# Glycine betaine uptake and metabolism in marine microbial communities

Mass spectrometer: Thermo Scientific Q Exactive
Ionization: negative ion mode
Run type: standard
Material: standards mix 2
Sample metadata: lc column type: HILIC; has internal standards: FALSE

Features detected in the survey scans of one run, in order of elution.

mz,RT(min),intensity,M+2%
61.0056,10.89,1.6e5,-
162.9593,10.90,1.6e5,-
112.9981,10.90,1.5e5,-
173.0821,10.90,1.3e5,-
75.9934,10.97,1.4e5,-
89.0232,10.97,1.2e5,-
114.9350,10.98,2.0e5,-
161.0451,10.98,1.0e5,-
131.0353,11.00,5.7e5,-
145.0510,11.00,5.7e5,-
157.0510,11.00,5.0e5,-
121.0508,11.00,4.8e5,-
130.0399,11.00,4.8e5,-
171.0668,11.00,4.7e5,-
163.0617,11.00,3.7e5,-
105.0446,11.00,3.6e5,-
133.0509,11.00,3.2e5,-
147.0667,11.00,2.4e5,-
186.0779,11.00,2.4e5,-
189.0772,11.00,2.3e5,-
162.0664,11.00,2.2e5,-
99.0188,11.02,1.9e5,-
96.0079,11.02,9.9e4,-
180.9574,11.05,2.5e5,-
72.0079,11.05,1.8e5,-
99.0076,11.05,1.2e5,-
61.0270,11.06,3.4e5,-
140.9646,11.06,1.8e5,-
185.0449,11.06,1.0e5,-
172.9759,11.08,1.1e5,-
227.8717,11.09,2.2e5,-
122.9664,11.09,1.2e5,-
154.9465,11.11,1.9e5,-
199.1698,11.11,1.1e5,-
108.0113,11.13,3.1e5,-
173.0449,11.13,2.8e5,-
222.9146,11.13,1.3e5,-
61.0022,11.14,4.6e5,-
88.0028,11.14,1.6e5,-
135.9441,11.16,1.3e5,-
340.0497,11.22,1.6e5,-
61.0270,11.24,3.3e5,-
72.0079,11.24,1.3e5,-
102.0549,11.24,1.2e5,-
168.0270,11.25,1.6e5,-
186.0252,11.25,7.7e4,-
85.0283,11.27,2.3e5,-
75.9934,11.27,1.9e5,-
164.0344,11.27,1.1e5,-
89.0232,11.27,9.3e4,-
268.1040,11.28,2.5e5,-
114.9351,11.28,2.3e5,-
161.0448,11.28,1.8e5,-
196.0539,11.28,1.3e5,-
103.9977,11.28,1.1e5,-
199.1699,11.28,1.0e5,-
206.1029,11.30,2.1e5,-
145.0509,11.31,6.8e5,-
120.0556,11.31,3.9e5,-
92.0242,11.31,3.8e5,-
131.0352,11.31,3.7e5,-
68.0130,11.31,3.4e5,-
150.0663,11.31,3.0e5,-
130.0400,11.31,2.9e5,-
136.0505,11.31,2.6e5,-
95.0239,11.31,2.0e5,-
122.0346,11.31,1.9e5,-
124.0506,11.31,1.7e5,-
100.0392,11.31,1.5e5,-
88.0392,11.33,5.1e5,-
60.9786,11.33,2.8e5,-
172.9572,11.36,4.5e5,-
163.0616,11.36,2.7e5,-
147.0667,11.36,1.3e5,-
147.0484,11.36,1.2e5,-
60.8695,11.37,8.3e5,-
115.0389,11.37,2.8e5,-
105.0446,11.37,1.6e5,-
61.0039,11.39,4.7e5,-
61.0269,11.39,2.9e5,-
191.9818,11.39,1.4e5,-
111.0552,11.39,1.1e5,-
80.0105,11.40,1.7e5,-
164.0345,11.40,9.4e4,-
284.2680,11.40,8.1e4,-
203.0556,11.42,8.3e5,-
157.0610,11.42,7.8e5,-
347.0595,11.45,1.9e5,-
96.9589,11.45,1.8e5,-
162.9594,11.46,9.6e4,-
185.0449,11.50,1.9e5,-
172.9761,11.50,1.2e5,-
60.9567,11.51,3.3e5,-
141.0547,11.51,1.2e5,-
129.0546,11.51,8.9e4,-
157.0511,11.53,2.6e5,-
159.0666,11.53,1.8e5,-
147.0667,11.53,1.5e5,-
198.0779,11.53,1.5e5,-
105.0446,11.54,2.5e5,-
